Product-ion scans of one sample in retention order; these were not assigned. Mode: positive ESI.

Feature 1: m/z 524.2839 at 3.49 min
411.1955 33
395.2209 53
311.1461 26
310.1429 88
282.1459 82
266.1137 32
229.1370 30
225.1203 56
215.1203 100
181.0749 61
169.0526 72
155.0352 28
130.0369 28
70.0268 30

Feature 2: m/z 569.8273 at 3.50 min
455.2601 36
360.1844 45
358.1906 32
342.1718 39
263.1225 27
245.0977 100
244.1132 32
229.1361 72
227.0850 35
213.1404 34
185.1433 30
183.1265 27
171.1260 27
70.0265 30

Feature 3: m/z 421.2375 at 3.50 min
229.1360 5
216.1224 4
215.1193 31
208.0965 14
207.0928 100
180.0976 4
179.0948 33
169.1100 3
152.0999 12
151.0970 99
130.0363 2
120.0507 4
116.0400 4
70.0266 10

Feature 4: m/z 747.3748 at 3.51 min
604.3131 4
469.2404 14
377.1812 7
376.1779 25
372.1835 9
279.1210 10
262.1109 8
261.1081 44
234.1139 14
233.1108 100
211.1245 6
116.0400 8
86.0610 7
70.0266 9

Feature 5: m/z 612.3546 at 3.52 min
584.3249 27
583.3233 72
472.2876 19
455.2608 35
345.1753 20
344.1716 98
342.1714 34
245.1019 31
229.1001 22
227.0848 60
199.1235 100
199.0868 38
171.1257 67
142.0959 27

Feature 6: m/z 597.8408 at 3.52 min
584.3261 35
583.3231 87
455.2604 54
427.2650 19
360.1830 56
344.1718 100
342.1711 59
263.1236 21
244.1128 23
241.1740 20
229.1001 23
227.0845 63
199.0871 38
142.0957 49

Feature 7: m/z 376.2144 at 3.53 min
264.1266 9
263.1234 43
259.1289 5
232.1346 5
231.1305 25
218.1174 5
217.1143 29
180.0904 7
175.1081 15
174.1043 100
132.0520 4
118.0345 21
106.0330 30
91.0197 8

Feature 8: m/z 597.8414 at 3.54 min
584.3258 32
583.3230 80
455.2603 54
427.2648 21
360.1826 72
344.1715 100
342.1712 63
269.1708 19
263.1241 33
245.1101 19
229.1000 25
227.0846 62
199.0870 40
142.0955 49

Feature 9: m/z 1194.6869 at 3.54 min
1194.6842 18
928.5092 15
927.5073 48
926.5042 100
852.5091 12
851.5076 24
584.3257 30
583.3235 94
473.2731 7
472.2356 9
455.2605 25
344.1714 9
342.1711 13
269.1712 9

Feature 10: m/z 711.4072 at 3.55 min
584.3264 12
583.3228 30
496.3096 27
455.2598 11
397.2372 22
345.1748 20
344.1716 100
342.1708 9
326.1963 8
298.1636 13
229.1363 9
229.1002 13
227.0843 42
199.0873 22

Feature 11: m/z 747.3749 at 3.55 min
437.1973 40
409.2019 29
360.1824 21
338.1240 41
326.1961 17
263.1230 20
261.1081 26
233.1108 57
229.1366 100
211.1241 24
197.1082 18
183.1274 18
169.1095 77
70.0263 22

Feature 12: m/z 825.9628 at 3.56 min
725.4203 33
583.3231 41
360.1819 27
344.1712 92
326.1960 49
245.0987 32
244.1123 100
230.0949 42
229.1366 66
227.0844 32
215.1198 22
211.1245 31
183.1269 22
116.0409 19

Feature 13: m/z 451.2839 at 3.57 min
426.3376 15
399.2902 42
382.2776 24
381.2780 86
355.2955 14
355.2621 26
257.2260 18
256.2226 100
216.0788 19
204.0777 28
191.1245 15
187.0495 32
170.0211 29
72.0427 25

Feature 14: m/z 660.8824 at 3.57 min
584.3260 14
583.3234 35
455.2599 17
395.2574 18
345.1746 20
344.1716 100
342.1716 17
296.1840 38
245.0986 13
229.1001 18
227.0842 52
199.0871 26
197.1078 28
169.1099 14

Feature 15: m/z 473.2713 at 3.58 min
361.1851 11
360.1824 46
260.1318 10
259.1285 49
243.0959 10
232.1342 19
231.1314 100
216.1213 9
215.1178 56
215.1000 51
175.1079 14
174.1043 90
118.0348 29
70.0264 9

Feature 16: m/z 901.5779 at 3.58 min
901.5775 100
899.5364 2
830.5431 2
463.3229 2
360.1824 3
344.1728 3
327.1992 2
326.1963 8
256.2229 3
244.1135 3
230.0969 2
229.1369 7
215.1198 2
211.1247 2

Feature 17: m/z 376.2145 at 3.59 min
264.1271 8
263.1238 41
259.1282 5
232.1343 4
231.1317 25
218.1175 4
217.1147 28
175.1077 14
174.1045 100
145.0741 3
132.0525 4
118.0348 22
106.0329 30
91.0198 8

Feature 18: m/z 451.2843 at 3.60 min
399.2888 33
382.2799 24
381.2787 75
355.2628 23
257.2262 16
256.2231 100
229.1371 18
216.0786 23
204.0777 29
201.1035 19
191.1244 17
187.0501 30
170.0213 21
72.0425 26

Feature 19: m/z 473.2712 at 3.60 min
381.2788 42
363.2653 10
360.1826 17
259.1283 17
257.2252 16
256.2226 100
254.2430 12
231.1317 43
215.1188 27
215.0992 24
197.1080 9
174.1048 41
136.0477 49
118.0348 13

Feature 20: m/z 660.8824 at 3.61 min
584.3256 23
583.3233 59
455.2599 29
395.2581 17
344.1714 71
342.1712 31
296.1843 32
245.0973 100
229.1365 25
227.0842 38
199.0872 18
197.1076 27
169.1097 21
70.0266 16

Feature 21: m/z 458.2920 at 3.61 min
381.2783 41
332.1514 48
256.2225 77
250.0818 51
230.0948 35
229.1372 89
200.0820 44
183.1276 47
130.0366 74
120.0503 44
116.0390 100
86.0605 39
72.0426 50
70.0275 46

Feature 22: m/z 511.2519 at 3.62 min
284.0968 4
283.0937 17
257.1034 1
256.1000 17
255.0968 80
229.1366 7
229.1065 1
228.1027 18
227.0997 100
158.0349 2
131.0394 1
130.0364 15
70.0266 3

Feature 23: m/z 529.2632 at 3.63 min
380.1526 2
284.0970 6
283.0939 26
257.1024 2
256.1003 20
255.0969 100
230.1400 2
229.1364 12
229.1073 1
228.1029 16
227.0997 90
158.0352 1
130.0364 9
70.0267 3

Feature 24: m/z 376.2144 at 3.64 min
291.2038 11
263.1241 29
236.0649 15
231.1315 20
229.1357 11
227.0991 21
217.1156 32
178.1109 40
175.1073 16
174.1044 100
130.0358 14
118.0350 27
106.0334 28
70.0268 12

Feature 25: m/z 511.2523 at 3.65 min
335.1401 2
284.0973 3
283.0940 16
268.0926 2
268.0569 3
267.0733 2
257.1032 2
256.1002 16
255.0969 77
229.1367 8
228.1032 17
227.0997 100
130.0365 14
70.0266 4

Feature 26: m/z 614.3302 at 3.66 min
611.3154 10
386.1736 6
326.1956 12
290.1188 8
289.1163 37
262.1223 16
261.1190 100
259.1031 24
229.1366 11
211.1243 33
194.0352 9
183.1266 43
116.0398 11
70.0264 6

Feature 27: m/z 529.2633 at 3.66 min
284.0966 5
283.0933 25
257.1022 2
256.1001 20
255.0968 100
230.1394 3
229.1366 16
228.1032 16
227.0997 92
183.1263 3
130.0367 11
120.0509 2
116.0404 3
70.0267 6

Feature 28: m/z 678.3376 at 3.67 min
450.1830 8
354.1287 11
353.1258 45
326.1959 18
326.1323 20
325.1296 100
258.0465 20
229.1365 8
212.1271 6
211.1243 45
184.1300 6
183.1267 52
116.0398 10
70.0266 5

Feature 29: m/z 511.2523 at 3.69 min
509.2910 12
508.2877 19
365.2243 21
335.1392 16
268.0571 23
267.0727 10
256.2213 10
255.0975 13
253.1359 21
252.1331 100
229.1385 10
227.0990 22
116.0396 10
70.0262 9

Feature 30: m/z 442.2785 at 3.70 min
382.2812 17
381.2780 65
363.2663 12
310.1068 9
280.2248 6
257.2258 18
256.2224 100
254.2433 10
227.1667 8
204.0771 6
197.1075 10
191.1252 9
171.1255 10
72.0424 9

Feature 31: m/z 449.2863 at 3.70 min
382.2805 14
381.2780 55
363.2663 8
257.2258 17
256.2227 100
254.2433 8
230.0953 7
227.1667 6
201.0665 8
200.0820 15
197.1072 9
191.1250 7
171.1254 8
72.0424 7

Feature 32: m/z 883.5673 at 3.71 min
883.5666 100
866.5565 2
865.5559 4
628.3309 2
583.3228 2
474.2754 1
473.2718 3
344.1719 5
326.1954 1
257.2260 3
256.2228 24
229.1374 1
227.0842 2
225.1053 1

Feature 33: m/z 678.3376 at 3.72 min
450.1833 8
354.1292 10
353.1261 45
327.1982 4
326.1961 17
326.1325 20
325.1297 100
258.0466 20
229.1368 10
212.1275 6
211.1244 44
184.1299 6
183.1269 49
116.0396 10

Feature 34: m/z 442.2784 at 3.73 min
382.2810 16
381.2783 60
363.2677 11
310.1063 6
280.2249 6
257.2258 19
256.2225 100
254.2435 9
227.1666 8
197.1072 11
191.1248 8
171.1258 10
168.1200 6
72.0427 10

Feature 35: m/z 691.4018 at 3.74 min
688.4052 38
584.3257 32
583.3237 88
573.3397 36
455.2603 38
363.1937 53
344.1717 100
342.1709 32
326.1960 57
250.1023 54
229.1361 34
227.0844 58
211.1244 81
183.1267 46

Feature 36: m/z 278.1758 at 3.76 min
278.1759 37
233.1148 81
218.0899 70
205.0805 54
204.0724 32
203.0654 31
192.0693 26
191.0641 100
179.0622 34
178.0548 29
155.0598 36
117.0393 60
105.0375 49
91.0196 40

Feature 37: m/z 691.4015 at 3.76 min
689.4088 31
688.4047 57
583.3232 31
574.3427 24
573.3387 53
460.2513 30
363.1940 87
344.1711 34
326.1964 74
250.1025 87
229.1373 31
222.1056 24
211.1249 100
183.1269 50

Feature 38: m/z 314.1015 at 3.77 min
274.1262 4
273.1202 16
268.0921 4
266.1138 5
213.0460 27
206.0366 14
195.0340 13
188.0230 4
186.0516 10
185.0486 100
178.0381 13
168.0395 4
167.0361 51
140.0205 5

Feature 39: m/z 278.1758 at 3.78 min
278.1760 31
233.1147 70
218.0898 68
205.0805 56
204.0722 33
203.0653 37
192.0695 29
191.0638 100
179.0621 38
178.0547 32
155.0597 39
117.0394 65
105.0375 61
91.0195 51

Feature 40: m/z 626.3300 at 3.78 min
623.0315 8
398.1748 17
326.1963 15
302.1202 12
301.1169 61
274.1234 17
273.1204 100
229.1365 8
212.1280 6
211.1245 45
206.0360 13
184.1299 7
183.1270 54
116.0400 10

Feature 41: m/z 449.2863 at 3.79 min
447.2881 7
382.2808 17
381.2783 75
363.2661 13
280.2250 7
257.2262 18
256.2225 100
254.2431 11
204.0767 7
197.1080 7
191.1253 10
185.1427 12
177.1257 7
86.0609 14

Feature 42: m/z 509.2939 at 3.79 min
282.1375 19
281.1353 100
273.1201 30
253.1373 7
245.0995 5
229.1365 13
211.1240 6
206.0372 6
184.0752 5
183.1269 17
156.0764 28
120.0510 7
116.0399 25
70.0264 48

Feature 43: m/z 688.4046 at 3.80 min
688.4051 22
573.3386 23
460.2503 22
364.1954 16
363.1937 72
335.1975 18
326.1956 48
251.1051 17
250.1021 100
229.1365 49
222.1052 48
211.1244 85
183.1266 72
116.0401 23

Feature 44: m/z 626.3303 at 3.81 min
398.1750 15
326.1962 13
302.1202 10
301.1169 55
274.1233 17
273.1201 100
229.1367 8
212.1275 5
211.1245 38
206.0359 13
184.1301 6
183.1268 54
116.0400 10
70.0266 5

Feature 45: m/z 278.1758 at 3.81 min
278.1758 33
233.1141 73
218.0897 69
205.0807 51
204.0722 33
203.0653 34
192.0698 26
191.0638 100
179.0625 36
178.0547 29
155.0604 38
117.0394 61
105.0375 53
91.0197 45

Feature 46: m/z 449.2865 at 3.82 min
382.2804 19
381.2781 64
363.2669 11
257.2261 17
256.2225 100
254.2439 10
236.0939 8
235.1250 8
235.0899 47
215.1198 32
204.0786 8
185.1427 11
179.0952 25
86.0606 17

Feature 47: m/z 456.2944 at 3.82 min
382.2805 15
381.2771 51
324.1238 8
257.2255 17
256.2218 100
254.2425 10
229.1355 11
200.0818 10
197.1084 8
191.1240 10
120.0513 8
116.0395 8
110.0402 7
86.0610 12

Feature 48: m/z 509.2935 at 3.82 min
301.1158 19
282.1370 18
281.1346 63
274.1225 15
273.1204 100
256.2232 13
255.0995 16
229.1364 31
206.0364 24
183.1248 27
156.0773 17
120.0512 17
116.0400 41
70.0265 41

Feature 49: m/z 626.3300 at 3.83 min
623.0317 12
398.1750 13
326.1960 12
302.1199 9
301.1169 52
274.1229 17
273.1201 100
229.1367 14
211.1242 38
206.0359 15
184.1302 7
183.1270 53
116.0399 10
70.0265 7

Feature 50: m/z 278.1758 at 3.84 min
278.1759 27
233.1146 71
218.0897 69
205.0806 55
204.0726 39
203.0650 34
192.0693 27
191.0637 100
179.0624 41
178.0551 31
155.0596 39
117.0393 67
105.0375 59
91.0194 54

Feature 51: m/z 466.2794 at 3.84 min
452.3543 12
382.2807 15
381.2784 67
363.2663 12
280.2243 6
257.2256 18
256.2224 100
254.2422 11
227.1654 8
221.1094 6
219.1301 10
197.1077 10
191.1247 7
120.0508 48

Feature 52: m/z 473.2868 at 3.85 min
452.3553 8
382.2806 9
381.2785 35
363.2666 7
257.2252 14
256.2225 100
254.2430 7
229.1366 10
227.1659 7
201.0660 7
200.0831 11
197.1075 8
120.0506 22
116.0399 7

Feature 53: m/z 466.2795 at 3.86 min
452.3546 10
382.2816 15
381.2776 54
363.2657 12
297.2511 6
257.2258 18
256.2228 100
254.2442 9
229.1368 7
227.1658 7
219.1309 7
197.1084 8
191.1253 8
120.0509 46

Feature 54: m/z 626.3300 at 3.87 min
624.0339 20
623.0324 100
541.0066 11
398.1752 10
326.1961 13
301.1159 31
274.1244 11
273.1199 53
230.0959 16
229.1364 45
211.1242 29
183.1270 38
116.0396 13
70.0265 14

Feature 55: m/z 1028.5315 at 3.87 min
1028.5284 22
646.3031 14
628.3522 9
627.3501 25
499.2300 10
403.1772 14
402.1747 54
399.1955 8
384.2245 22
383.2206 100
374.1775 11
326.1971 10
286.1635 9
229.1367 36

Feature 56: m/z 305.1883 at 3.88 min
305.1885 100
214.1255 2
201.1173 13
188.0498 2
159.0644 1
146.0340 2
137.0432 2
120.0521 1
110.0522 3
106.0405 6
105.0376 60
103.0213 5
97.0417 2
79.0181 1

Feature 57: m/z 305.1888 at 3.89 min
305.1886 100
263.1042 2
202.1209 2
201.1183 14
165.0297 5
146.0338 3
136.0476 11
123.0142 2
119.0185 3
110.0523 3
106.0416 6
105.0376 66
103.0224 5
79.0174 2

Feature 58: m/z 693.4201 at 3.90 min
693.4196 27
473.2714 46
410.1971 42
360.1832 20
326.1963 34
284.2085 70
259.1034 39
257.2152 19
256.2115 100
231.1063 48
229.1368 98
211.1244 24
183.1266 27
166.0619 36

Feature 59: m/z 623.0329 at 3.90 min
623.0319 99
558.0154 32
541.0064 10
540.0039 100
477.9846 33
475.9904 20
455.9833 17
415.9661 15
413.9702 15
393.9635 20
351.9498 9
331.9430 11
326.1952 7
229.1369 14

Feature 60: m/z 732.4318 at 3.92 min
732.4312 44
715.4078 10
450.2115 10
449.2092 39
441.3020 14
384.2774 13
349.1408 12
292.1159 11
285.2115 14
284.2080 70
257.2147 19
256.2113 100
205.0768 44
188.0487 23

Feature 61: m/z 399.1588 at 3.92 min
294.1098 2
268.1195 2
267.1165 21
266.1136 100
249.1037 3
248.1015 14
214.0493 3
213.0462 19
195.0336 6
186.0519 4
185.0487 30
181.0532 1
168.0397 2
167.0362 12

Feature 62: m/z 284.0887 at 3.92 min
284.0875 2
239.0832 3
238.0799 20
214.0494 2
213.0461 19
195.0339 7
186.0521 10
185.0486 100
181.0538 1
168.0394 10
167.0361 82
140.0221 9

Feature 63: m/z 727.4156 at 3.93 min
715.4047 10
528.3366 11
449.2090 39
441.3013 15
384.2766 11
349.1414 10
292.1161 10
289.1164 22
284.2082 68
261.1191 23
256.2113 100
229.1366 31
205.0769 45
188.0491 20

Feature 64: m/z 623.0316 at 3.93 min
623.0317 100
558.0146 32
541.0057 10
540.0041 94
477.9851 37
475.9904 23
455.9817 21
415.9663 15
413.9701 16
393.9638 21
331.9435 12
289.9295 7
229.1367 14
183.1265 10

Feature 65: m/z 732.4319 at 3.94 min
732.4319 41
528.3369 10
449.2092 38
441.3028 14
384.2771 12
349.1410 11
292.1159 13
285.2117 13
284.2082 68
257.2146 18
256.2114 100
205.0771 44
188.0489 24
72.0425 11

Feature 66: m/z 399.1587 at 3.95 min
325.1299 3
294.1100 2
268.1206 2
267.1168 21
266.1136 100
249.1043 3
248.1017 13
214.0492 3
213.0463 20
195.0338 5
186.0517 4
185.0488 31
168.0395 2
167.0359 12

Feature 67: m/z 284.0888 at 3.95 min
284.0903 2
239.0829 2
238.0798 21
214.0483 2
213.0461 20
195.0337 7
186.0521 12
185.0488 100
181.0529 2
168.0394 9
167.0361 77
140.0224 7
120.0498 2
112.0081 1

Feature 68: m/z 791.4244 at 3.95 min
791.4238 6
563.2708 10
450.1836 14
439.2859 14
354.1288 14
353.1260 65
326.1320 13
325.1301 73
258.0468 6
244.1124 6
230.1396 13
229.1366 100
211.1238 12
183.1268 28

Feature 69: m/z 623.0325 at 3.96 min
623.0316 27
540.0034 27
477.9848 11
398.1748 22
326.1956 18
301.1168 67
274.1233 12
273.1200 100
229.1365 11
211.1242 60
206.0360 22
188.0234 15
183.1268 79
116.0397 15

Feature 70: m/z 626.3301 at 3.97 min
398.1751 18
326.1961 15
302.1202 11
301.1168 60
274.1232 17
273.1201 100
229.1364 10
211.1244 53
206.0358 25
188.0236 17
184.1299 9
183.1268 77
116.0400 15
70.0265 9

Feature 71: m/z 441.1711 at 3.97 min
297.0934 5
296.0893 17
294.1104 4
267.1171 23
266.1136 100
248.1016 10
214.0492 4
213.0462 22
212.0621 3
195.0342 5
186.0523 3
185.0488 24
167.0365 10
130.0209 2

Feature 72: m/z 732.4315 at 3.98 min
732.4300 44
449.2106 39
326.1954 19
284.2090 78
257.2151 24
256.2113 100
245.1063 21
244.1126 23
229.1367 64
211.1243 24
205.0766 43
188.0493 30
183.1270 27
116.0397 16

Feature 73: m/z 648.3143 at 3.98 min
648.3126 100
552.2594 8
551.2573 25
505.2496 10
438.1692 8
348.1800 6
324.0861 11
296.0898 5
251.1206 2
244.1124 3
229.1363 7
217.1001 4
211.1235 3
183.1277 3

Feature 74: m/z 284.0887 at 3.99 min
238.0811 17
223.0683 5
213.0452 22
186.0527 11
185.0486 100
168.0356 7
167.0360 77
148.9853 5
140.0196 8
130.9733 5
120.0513 23
112.0091 8
110.0397 5
105.0361 9

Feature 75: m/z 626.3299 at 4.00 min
623.0302 13
398.1739 18
326.1955 13
302.1194 10
301.1165 57
274.1231 17
273.1198 100
229.1365 10
211.1242 51
206.0358 25
188.0234 18
183.1266 77
116.0398 16
70.0265 11

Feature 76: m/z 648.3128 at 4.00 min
648.3115 100
552.2599 7
551.2554 23
505.2504 10
438.1684 8
437.1778 3
348.1776 6
324.0861 20
296.0892 9
251.1204 4
244.1119 6
229.1360 9
217.0988 6
183.1264 3

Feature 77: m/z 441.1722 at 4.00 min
308.1270 5
296.0896 10
281.1332 17
280.1301 100
267.1167 11
266.1133 49
248.1018 5
214.0495 4
213.0464 30
212.0616 4
195.0339 8
186.0518 5
185.0486 36
167.0361 14

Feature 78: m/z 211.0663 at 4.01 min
211.0670 66
193.0542 72
192.0462 7
185.0486 6
183.1269 6
170.0561 9
169.0520 100
168.0452 6
167.0372 18
154.0474 12
138.0990 9
115.0234 6
98.0267 10
70.0256 6

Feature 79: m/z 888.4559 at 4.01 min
506.2236 5
384.2226 22
383.2206 100
360.1539 5
359.1510 25
344.1704 5
326.1944 5
286.1622 21
244.1133 5
230.1395 7
229.1365 61
183.1270 5
155.0563 8
70.0269 5

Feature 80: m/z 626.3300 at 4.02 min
624.0317 14
623.0316 64
398.1736 13
326.1967 13
301.1169 64
274.1224 20
273.1200 100
229.1366 17
211.1243 48
206.0359 27
188.0233 17
183.1267 78
116.0398 18
70.0262 12

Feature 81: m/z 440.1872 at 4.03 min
324.1225 3
308.1272 8
282.0742 4
281.1332 24
280.1303 100
266.1136 10
262.1183 4
214.0496 3
213.0463 23
212.0626 4
195.0336 6
186.0524 3
185.0486 28
167.0359 10

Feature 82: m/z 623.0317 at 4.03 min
623.0316 94
558.0142 34
540.0034 100
477.9850 35
475.9895 21
455.9822 18
415.9664 15
413.9716 13
393.9623 22
331.9430 12
301.1168 19
273.1200 33
211.1243 18
183.1267 27

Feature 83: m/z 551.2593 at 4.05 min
309.1302 8
308.1269 30
292.0948 6
282.1358 2
281.1335 22
280.1303 100
265.1007 2
264.0977 14
244.1120 12
213.0463 8
195.0336 2
185.0488 6
167.0358 2
147.0501 5

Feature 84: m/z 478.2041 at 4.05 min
478.2032 36
476.2856 16
336.1410 15
335.1391 62
284.2545 12
268.0573 25
267.0720 15
259.1008 7
231.1063 34
212.1091 18
116.0397 17
106.0050 8
105.0009 100
70.0265 9

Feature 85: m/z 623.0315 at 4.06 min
623.0320 95
581.2845 8
558.0139 33
541.0071 10
540.0040 100
477.9851 37
475.9882 24
455.9835 20
415.9658 15
413.9702 14
393.9626 21
351.9493 10
331.9429 12
229.1362 9

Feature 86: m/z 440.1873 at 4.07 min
324.1229 19
282.0715 17
281.1340 18
280.1297 100
229.1349 10
213.0461 28
185.0481 43
183.1263 10
167.0370 16
147.0488 8
130.0217 15
120.0496 11
116.0397 13
70.0261 10

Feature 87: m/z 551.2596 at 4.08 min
309.1299 7
308.1268 28
292.0940 5
282.1367 2
281.1336 23
280.1302 100
264.0973 11
245.1147 2
244.1124 10
213.0464 8
195.0336 2
185.0488 7
167.0362 2
147.0499 5

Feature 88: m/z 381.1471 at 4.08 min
381.1464 18
304.1070 7
280.1298 6
256.2106 7
231.1059 18
209.0968 7
186.0810 4
163.0369 3
146.0085 11
106.0045 11
105.0010 100
95.0138 3
77.0005 3
72.0426 5

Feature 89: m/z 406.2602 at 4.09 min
406.2604 100
404.2024 1
352.1342 2
351.1311 11
350.1227 1
310.1783 1
265.1190 2
264.1164 16
247.1070 1
246.1048 6
222.1027 5
211.1242 1
120.0494 1
105.0377 1

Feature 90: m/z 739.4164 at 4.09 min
439.2839 8
408.2000 10
407.2648 14
407.1962 36
406.2608 54
398.1747 29
302.1195 13
301.1164 71
274.1229 10
273.1205 69
230.1395 14
229.1365 100
211.1249 15
183.1271 21

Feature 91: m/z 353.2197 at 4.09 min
353.2194 100
351.2026 28
335.2069 13
310.1046 6
291.0734 6
259.1502 9
254.1007 9
211.0310 10
208.0906 6
193.0777 6
175.0970 10
158.0662 20
116.0400 15
70.0264 8

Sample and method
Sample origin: Staphylococcus sp.
MS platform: impact HD
Preparation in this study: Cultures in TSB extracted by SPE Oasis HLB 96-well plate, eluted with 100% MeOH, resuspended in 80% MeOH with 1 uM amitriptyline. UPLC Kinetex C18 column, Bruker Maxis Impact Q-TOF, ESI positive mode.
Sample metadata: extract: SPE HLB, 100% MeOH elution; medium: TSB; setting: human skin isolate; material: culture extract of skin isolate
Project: Human Skin Microbiome Isolates
